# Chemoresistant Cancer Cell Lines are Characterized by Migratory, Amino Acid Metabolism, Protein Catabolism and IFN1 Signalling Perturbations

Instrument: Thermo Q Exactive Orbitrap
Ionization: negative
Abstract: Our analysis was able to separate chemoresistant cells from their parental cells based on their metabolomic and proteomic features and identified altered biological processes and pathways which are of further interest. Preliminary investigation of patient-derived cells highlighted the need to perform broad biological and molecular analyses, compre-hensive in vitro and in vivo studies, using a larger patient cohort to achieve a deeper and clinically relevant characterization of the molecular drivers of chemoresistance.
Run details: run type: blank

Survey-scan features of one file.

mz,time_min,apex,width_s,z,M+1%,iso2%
948.7248,15.35,1.4e6,13,-,-,-
482.8764,15.35,1.1e6,21,-,-,-
642.3237,15.35,1.0e6,15,-,-,-
939.7022,15.37,1.4e6,72,-,-,-
935.7600,15.37,1.0e6,27,-,-,-
228.9077,15.38,1.3e6,6,-,-,-
664.3063,15.38,1.0e6,26,-,-,-
100.9853,15.40,8.1e7,7,-,-,-
208.9538,15.40,1.1e6,32,-,-,-
379.8883,15.41,1.9e6,90,1,37,-
871.7875,15.41,1.2e6,35,-,-,-
745.4369,15.41,1.1e6,17,-,-,-
1142.6137,15.41,1.1e6,26,-,-,-
356.9034,15.43,1.8e7,185,-,-,-
228.9548,15.43,4.7e6,205,-,-,-
826.7272,15.43,2.3e6,130,-,-,-
730.7823,15.43,2.3e6,11,-,-,-
809.7868,15.43,2.1e6,53,-,-,-
829.4204,15.44,9.6e5,13,-,-,-
672.8232,15.46,2.5e6,46,-,-,-
724.7728,15.46,1.4e6,25,-,-,-
772.7439,15.46,1.1e6,8,-,-,-
100.0013,15.47,3.0e6,42,-,-,-
739.4255,15.47,1.1e6,16,-,-,-
844.7242,15.49,6.2e6,92,-,-,-
652.8190,15.49,4.8e6,8,1,16,-
442.8609,15.49,3.7e6,133,-,-,-
124.0013,15.49,2.5e6,191,-,-,-
702.7902,15.49,2.4e6,5,-,-,-
719.7623,15.49,2.0e6,52,-,-,-
296.9061,15.50,2.4e6,101,-,-,-
588.8409,15.50,2.1e6,62,-,-,-
622.8164,15.50,9.8e5,33,-,-,-
188.9389,15.52,1.3e8,208,-,-,-
661.4511,15.52,1.5e6,18,-,-,-
955.7688,15.52,1.2e6,11,-,-,-
817.3969,15.52,1.1e6,37,-,-,-
440.8594,15.53,4.4e7,168,-,-,-
368.3828,15.53,7.6e6,118,-,-,-
860.0445,15.53,2.3e6,52,-,-,-
1116.6372,15.53,1.8e6,28,-,-,-
256.9262,15.53,1.4e6,87,-,-,-
926.7439,15.53,1.2e6,13,-,-,-
704.1041,15.53,1.1e6,6,-,-,-
633.7980,15.53,9.8e5,15,-,-,-
754.0798,15.55,3.4e6,27,-,-,-
692.8324,15.55,1.0e6,80,-,-,-
940.0813,15.55,1.0e6,9,-,-,-
122.9673,15.56,5.4e7,215,-,-,-
401.8700,15.56,1.1e7,158,-,-,-
335.8990,15.56,5.2e6,167,-,-,-
1098.6514,15.56,4.3e6,123,-,-,-
652.8110,15.56,3.1e6,7,-,-,-
686.7783,15.56,1.4e6,25,-,-,-
612.7951,15.58,5.7e7,152,1,9,-
613.2963,15.58,2.8e6,80,-,-,-
655.2890,15.58,1.7e6,31,-,-,-
932.6891,15.58,1.4e6,95,-,-,-
931.1891,15.58,1.1e6,13,-,-,-
750.2620,15.58,1.0e6,11,-,-,-
808.7549,15.58,1.0e6,11,-,-,-
718.7591,15.59,1.9e7,125,-,-,-
652.8186,15.59,5.0e6,52,-,-,-
877.7052,15.59,4.0e6,79,-,-,-
873.3763,15.59,1.9e6,6,-,-,-
474.8606,15.59,9.9e5,32,-,-,-
760.7511,15.61,3.9e6,46,-,-,-
789.4031,15.61,3.1e6,9,-,-,-
303.9084,15.61,2.8e6,112,-,-,-
719.2609,15.61,2.8e6,32,-,-,-
207.9530,15.61,1.5e6,110,-,-,-
665.7771,15.62,1.3e7,113,-,-,-
906.7328,15.62,2.3e6,22,-,-,-
738.1110,15.62,2.1e6,11,-,-,-
752.7650,15.62,1.7e6,24,-,-,-
357.9067,15.62,1.6e6,14,-,-,-
873.7598,15.62,1.4e6,7,-,-,-
100.9853,15.64,8.6e7,21,1,2,-
727.7782,15.64,2.4e6,63,-,-,-
390.3781,15.64,2.1e6,62,-,-,-
463.8706,15.64,1.5e6,5,-,-,-
294.9372,15.64,1.1e6,21,-,-,-
822.0911,15.64,1.0e6,7,-,-,-
184.9676,15.65,5.1e7,218,-,-,-
368.8833,15.65,5.0e6,118,-,-,-
432.3695,15.65,2.1e6,5,-,-,-
474.3602,15.65,1.8e6,38,-,-,-
400.8125,15.65,1.3e6,73,-,-,-
1008.7514,15.65,1.1e6,24,-,-,-
729.4679,15.65,1.0e6,33,-,-,-
537.8315,15.67,6.4e6,95,-,-,-
325.9035,15.67,5.4e6,116,-,-,-
493.8676,15.67,2.6e6,36,-,-,-
798.7956,15.67,2.4e6,32,-,-,-
648.1162,15.67,1.3e6,20,-,-,-
228.9077,15.67,1.3e6,24,-,-,-
838.0564,15.68,1.8e6,16,-,-,-
723.4562,15.68,1.7e6,20,-,-,-
695.4628,15.68,1.5e6,8,-,-,-
337.3963,15.68,1.2e6,52,-,-,-
739.4270,15.68,9.8e5,9,-,-,-
738.7577,15.70,9.3e6,108,-,-,-
845.2259,15.70,1.6e6,90,-,-,-
966.0093,15.70,1.3e6,39,-,-,-
441.8627,15.71,2.9e6,112,-,-,-
701.4736,15.71,1.4e6,12,-,-,-
168.9613,15.71,9.7e5,105,-,-,-
144.9752,15.73,8.6e7,176,-,-,-
431.8672,15.73,1.3e7,136,-,-,-
632.7945,15.73,9.2e6,115,-,-,-
732.0918,15.73,3.1e6,22,-,-,-
789.7815,15.73,2.7e6,48,-,-,-
508.8357,15.73,1.9e6,127,-,-,-
548.8248,15.73,1.8e6,33,-,-,-
535.8590,15.73,1.8e6,29,-,-,-
661.8327,15.73,1.8e6,52,-,-,-
840.7868,15.73,1.7e6,32,-,-,-
569.8337,15.73,1.2e6,88,-,-,-
103.4125,15.73,1.0e6,129,-,-,-
711.4319,15.73,1.0e6,45,-,-,-
683.8173,15.74,3.4e6,81,-,-,-
400.8954,15.74,1.1e6,7,-,-,-
655.7891,15.74,1.0e6,22,-,-,-
268.9239,15.76,2.0e7,182,-,-,-
758.7785,15.76,4.0e6,57,-,-,-
486.8540,15.76,1.6e6,98,-,-,-
315.4010,15.76,1.3e6,16,-,-,-
913.7784,15.76,1.2e6,22,-,-,-
188.9215,15.76,1.2e6,192,-,-,-
667.4692,15.76,1.1e6,5,-,-,-
931.6916,15.77,2.6e6,64,-,-,-
686.2782,15.77,2.2e6,40,-,-,-
483.8655,15.77,1.9e6,37,-,-,-
959.7134,15.77,1.3e6,22,-,-,-
695.3067,15.77,1.1e6,57,-,-,-
946.7556,15.77,9.8e5,6,-,-,-
440.8863,15.79,1.6e7,177,-,-,-
610.8227,15.79,5.7e6,90,-,-,-
409.8856,15.79,2.6e6,63,-,-,-
778.7870,15.79,1.5e6,18,-,-,-
163.9632,15.79,1.5e6,105,-,-,-
558.3417,15.79,1.3e6,16,-,-,-
569.3335,15.79,1.3e6,50,-,-,-
708.2702,15.79,1.2e6,11,-,-,-
706.2977,15.79,1.2e6,54,-,-,-
829.7965,15.79,1.2e6,30,-,-,-
485.3517,15.79,1.1e6,29,-,-,-
378.8852,15.80,2.7e7,169,-,-,-
451.8767,15.80,3.2e6,117,-,-,-
813.7328,15.80,3.1e6,49,-,-,-
935.7601,15.80,1.3e6,42,-,-,-
379.3870,15.80,1.3e6,8,-,-,-
482.8760,15.80,1.2e6,20,-,-,-
1120.6291,15.80,1.1e6,10,-,-,-
230.9357,15.82,3.5e6,183,-,-,-
893.7694,15.82,2.0e6,54,-,-,-
1142.6146,15.82,1.4e6,23,-,-,-
622.3158,15.82,1.3e6,80,-,-,-
661.4508,15.82,1.3e6,10,-,-,-
915.7512,15.82,1.3e6,24,-,-,-
314.8995,15.83,1.0e7,139,-,-,-
161.9757,15.83,2.3e6,51,-,-,-
355.9193,15.83,1.5e6,44,-,-,-
972.6785,15.83,1.5e6,10,-,-,-
527.8411,15.83,1.4e6,33,-,-,-
1089.6336,15.83,1.4e6,8,-,-,-
760.0917,15.83,1.3e6,24,-,-,-
845.7273,15.83,1.2e6,10,-,-,-
680.8083,15.83,1.2e6,13,-,-,-
642.3248,15.83,1.0e6,18,-,-,-
347.8852,15.85,9.7e7,158,-,-,-
579.8118,15.85,1.4e7,118,-,-,-
897.7045,15.85,4.4e6,94,-,-,-
295.4048,15.85,3.9e6,133,-,-,-
873.7606,15.85,1.5e6,13,-,-,-
202.9523,15.85,1.5e6,69,-,-,-
739.7603,15.85,1.4e6,67,-,-,-
602.3063,15.85,1.2e6,52,-,-,-
655.7888,15.85,1.1e6,7,-,-,-
485.8526,15.86,2.8e6,103,-,-,-
882.7785,15.86,2.2e6,23,-,-,-
825.2252,15.86,1.7e6,30,-,-,-
653.3144,15.86,1.1e6,45,2,105,-
791.7405,15.88,6.9e6,94,-,-,-
719.4263,15.88,1.5e6,9,-,-,-
948.7237,15.88,1.4e6,29,-,-,-
271.9373,15.89,9.2e6,57,-,-,-
875.7330,15.89,2.3e6,11,-,-,-
919.6958,15.89,1.6e6,44,-,-,-
739.4260,15.89,1.5e6,11,-,-,-
878.2076,15.89,1.5e6,20,-,-,-
722.1419,15.89,1.3e6,12,-,-,-
732.4275,15.89,1.3e6,44,-,-,-
764.7893,15.89,1.2e6,32,-,-,-
748.2882,15.89,1.0e6,7,-,-,-
473.8587,15.91,9.0e6,126,1,9,-
205.9655,15.91,8.8e6,74,-,-,-
802.7402,15.91,6.3e6,98,-,-,-
557.8404,15.91,5.8e6,79,-,-,-
420.8777,15.91,5.4e6,120,-,-,-
736.7962,15.91,4.8e6,89,-,-,-
164.9639,15.91,1.3e6,58,-,-,-
390.8784,15.91,1.3e6,28,-,-,-
123.9707,15.91,9.8e5,19,-,-,-
506.8310,15.92,5.0e7,163,-,-,-
484.8493,15.92,3.4e7,165,-,-,-
654.7866,15.92,7.7e6,107,-,-,-
417.8934,15.92,2.8e6,45,-,-,-
820.7790,15.92,2.4e6,38,-,-,-
862.7708,15.92,1.8e6,43,-,-,-
146.9794,15.92,1.7e6,66,-,-,-
756.8049,15.92,1.6e6,62,1,30,-
774.7487,15.92,1.5e6,39,-,-,-
664.3062,15.92,1.4e6,18,-,-,-
1099.6552,15.92,1.1e6,17,-,-,-
559.8128,15.94,1.4e7,124,-,-,-
336.8948,15.94,1.1e7,152,1,9,-
1036.6515,15.94,5.9e6,110,-,-,-
183.9836,15.94,5.9e6,86,-,-,-
694.8050,15.94,5.1e6,92,-,-,-
633.2978,15.94,2.1e6,24,-,-,-
851.7790,15.94,2.1e6,5,-,-,-
666.7797,15.94,1.7e6,49,-,-,-
745.8157,15.94,1.5e6,14,-,-,-
961.6863,15.94,1.5e6,22,-,-,-
767.7983,15.94,1.2e6,45,-,-,-
186.9718,15.94,9.8e5,160,-,-,-
560.3143,15.96,2.8e6,5,-,-,-
703.8236,15.96,1.6e6,21,-,-,-
527.3397,15.96,1.5e6,13,-,-,-
895.7421,15.96,1.3e6,34,-,-,-
439.9016,15.96,1.3e6,30,-,-,-
754.4147,15.96,1.3e6,8,-,-,-
719.0932,15.96,1.2e6,5,-,-,-
538.3339,15.96,1.2e6,24,-,-,-
944.0194,15.96,1.1e6,27,-,-,-
717.2884,15.96,1.0e6,14,-,-,-
462.8676,15.97,1.3e7,161,-,-,-
590.8135,15.97,8.9e6,146,-,-,-
621.8137,15.97,7.6e6,95,-,-,-
515.8494,15.97,7.1e6,131,-,-,-
601.8044,15.97,5.5e6,88,-,-,-
725.8055,15.97,2.4e6,42,-,-,-
717.4445,15.97,1.8e6,5,-,-,-
1003.6676,15.97,1.6e6,51,-,-,-
619.8409,15.97,1.3e6,24,-,-,-
829.4205,15.97,1.1e6,7,-,-,-
507.8340,15.99,3.8e6,141,-,-,-
769.7690,15.99,3.2e6,47,-,-,-
966.7602,15.99,1.5e6,37,-,-,-
311.9298,16.00,6.5e6,48,-,-,-
825.7266,16.00,4.7e6,117,-,-,-
780.7581,16.00,4.0e6,71,-,-,-
842.7596,16.00,2.5e6,18,-,-,-
145.9784,16.00,2.3e6,81,-,-,-
988.7423,16.00,1.4e6,14,-,-,-
294.8683,16.00,1.3e6,26,-,-,-
1014.6695,16.02,8.9e6,122,-,-,-
453.8491,16.02,8.2e6,119,-,-,-
348.8875,16.02,6.3e6,135,-,-,-
402.8705,16.02,4.0e6,149,-,-,-
246.9420,16.02,3.6e6,184,-,-,-
767.4131,16.02,2.7e6,11,-,-,-
739.2599,16.02,2.3e6,28,-,-,-
185.9710,16.02,1.6e6,148,-,-,-
951.1936,16.02,9.6e5,6,-,-,-
908.7056,16.03,7.7e6,119,-,-,-
599.8320,16.03,4.2e6,98,-,-,-
641.8231,16.03,4.0e6,88,-,-,-
100.0014,16.03,3.7e6,54,-,-,-
614.7993,16.03,2.1e6,113,-,-,-
928.7150,16.03,1.7e6,47,-,-,-
454.3508,16.03,1.6e6,14,-,-,-
772.7450,16.03,1.3e6,21,-,-,-
633.7966,16.03,1.2e6,12,-,-,-
373.8838,16.03,1.1e6,37,-,-,-
496.3429,16.03,9.6e5,20,-,-,-
367.8810,16.05,7.6e7,152,-,-,-
568.8315,16.05,1.0e7,129,-,-,-
526.8380,16.05,9.7e6,129,-,-,-
504.8587,16.05,5.1e6,97,-,-,-
377.9014,16.05,4.4e6,50,-,-,-
822.7505,16.05,3.1e6,90,1,20,-
970.6859,16.05,2.7e6,101,-,-,-
580.3143,16.05,2.4e6,71,-,-,-
143.9911,16.05,1.5e6,52,-,-,-
682.1228,16.05,1.5e6,27,-,-,-
787.8060,16.05,1.2e6,43,-,-,-
937.7318,16.05,1.1e6,85,-,-,-
100.9853,16.06,8.7e7,20,-,-,-
824.7235,16.06,4.2e7,140,-,-,-
749.7597,16.06,4.3e6,59,-,-,-
886.7244,16.06,3.5e6,94,-,-,-
91.6386,16.06,2.1e6,138,-,-,-
738.1129,16.06,2.1e6,17,-,-,-
917.7237,16.06,1.8e6,29,-,-,-
930.6880,16.08,1.9e7,132,-,-,-
683.4377,16.08,5.0e6,46,-,-,-
950.6882,16.08,2.8e6,80,-,-,-
560.8160,16.08,1.4e6,43,-,-,-
979.3391,16.08,1.1e6,14,-,-,-
707.7684,16.09,4.7e6,63,-,-,-
716.1296,16.09,1.8e6,13,-,-,-
792.2429,16.09,1.7e6,48,-,-,-
441.8897,16.09,1.3e6,103,-,-,-
913.7788,16.09,1.1e6,26,-,-,-
675.2976,16.09,1.0e6,14,-,-,-
685.7759,16.11,1.2e7,119,-,-,-
643.7957,16.11,4.1e6,111,-,-,-
165.9730,16.11,4.0e6,85,-,-,-
904.7603,16.11,1.9e6,36,-,-,-
831.7667,16.11,1.1e6,13,-,-,-
102.9897,16.11,1.1e6,119,-,-,-
959.7118,16.11,1.0e6,17,-,-,-
696.7755,16.12,5.7e6,103,-,-,-
495.8406,16.12,5.4e6,110,-,-,-
983.6700,16.12,3.2e6,71,-,-,-
833.7424,16.12,2.9e6,30,-,-,-
866.7149,16.12,2.5e6,77,-,-,-
167.9605,16.12,2.0e6,30,-,-,-
314.9171,16.12,1.4e6,35,-,-,-
704.1048,16.12,1.4e6,33,-,-,-
688.1350,16.12,1.3e6,42,-,-,-
695.8053,16.12,1.1e6,24,-,-,-
546.8204,16.14,1.7e7,160,1,8,-
663.8050,16.14,4.9e6,103,-,-,-
705.7963,16.14,4.4e6,78,-,-,-
648.1166,16.14,1.9e6,14,-,-,-
746.7538,16.14,1.9e6,10,-,-,-
724.7721,16.14,1.5e6,43,-,-,-
697.1065,16.14,1.1e6,9,-,-,-
644.2981,16.14,1.0e6,52,-,-,-
334.8955,16.15,1.2e8,177,-,-,-
401.3687,16.15,8.0e6,138,-,-,-
716.7873,16.15,3.8e6,84,-,-,-
714.8148,16.15,3.0e6,49,-,-,-
666.2793,16.15,2.4e6,52,-,-,-
664.3062,16.15,1.2e6,5,-,-,-
977.7496,16.15,1.2e6,47,-,-,-
400.8669,16.17,2.0e8,162,-,-,-
228.9314,16.17,1.8e8,199,-,-,-
294.9030,16.17,1.6e8,182,1,4,-
140.9779,16.17,1.5e7,215,-,-,-
94.9804,16.17,2.5e6,161,-,-,-
710.1156,16.17,1.6e6,35,-,-,-
909.7093,16.17,1.5e6,30,-,-,-
697.2801,16.17,1.0e6,11,-,-,-
855.7230,16.18,2.7e6,36,-,-,-
864.7283,16.18,2.0e6,42,-,-,-
701.4754,16.18,1.6e6,6,-,-,-
829.7971,16.18,9.9e5,6,-,-,-
771.7407,16.20,7.2e6,102,-,-,-
524.8676,16.20,3.4e6,145,-,-,-
864.7332,16.20,3.0e6,41,-,-,-
811.7600,16.20,2.7e6,78,-,-,-
772.2430,16.20,1.8e6,40,-,-,-
873.3793,16.20,1.7e6,20,-,-,-
737.2976,16.20,1.2e6,14,-,-,-
792.7448,16.20,1.1e6,45,-,-,-
667.4685,16.20,1.1e6,11,-,-,-
817.3970,16.20,9.8e5,32,-,-,-
348.3869,16.21,9.1e6,145,-,-,-
992.6865,16.21,1.6e6,87,-,-,-
845.7260,16.21,1.2e6,22,-,-,-
773.4324,16.21,1.2e6,34,-,-,-
747.7875,16.23,4.6e6,71,-,-,-
630.8318,16.24,3.8e6,16,-,-,-
898.2066,16.24,1.3e6,34,-,-,-
389.8763,16.26,1.6e7,145,-,-,-
674.7955,16.26,5.0e6,100,-,-,-
853.7505,16.26,2.7e6,15,-,-,-
751.4508,16.26,1.7e6,11,-,-,-
919.6977,16.26,1.3e6,26,-,-,-
100.9853,16.29,8.5e7,25,-,-,-
166.9571,16.30,4.9e7,216,-,-,-
800.7693,16.30,2.6e6,46,-,-,-
829.4188,16.30,1.3e6,12,-,-,-
655.7888,16.30,1.2e6,18,-,-,-
984.1701,16.30,1.1e6,20,-,-,-
898.7067,16.30,1.0e6,4,-,-,-
527.8398,16.35,1.5e6,26,-,-,-
294.8686,16.35,1.3e6,5,-,-,-
680.8080,16.38,1.0e6,15,-,-,-
704.1045,16.39,1.2e6,14,-,-,-
664.3057,16.39,9.8e5,19,-,-,-
750.2615,16.39,9.7e5,7,-,-,-
580.8153,16.41,1.6e6,69,-,-,-
767.7980,16.41,1.2e6,18,-,-,-
558.3426,16.41,9.8e5,37,-,-,-
1089.6339,16.41,9.7e5,12,-,-,-
948.7221,16.44,1.2e6,23,-,-,-
935.7582,16.44,1.0e6,18,-,-,-
944.0210,16.45,1.1e6,9,-,-,-
294.8684,16.45,1.0e6,9,-,-,-
134.9729,16.48,9.7e5,152,-,-,-
702.7901,16.50,1.9e6,8,-,-,-
100.9826,16.51,1.4e6,11,-,-,-
96.9879,16.53,2.7e6,116,-,-,-
745.8145,16.54,9.9e5,6,-,-,-
703.8224,16.57,1.1e6,22,-,-,-
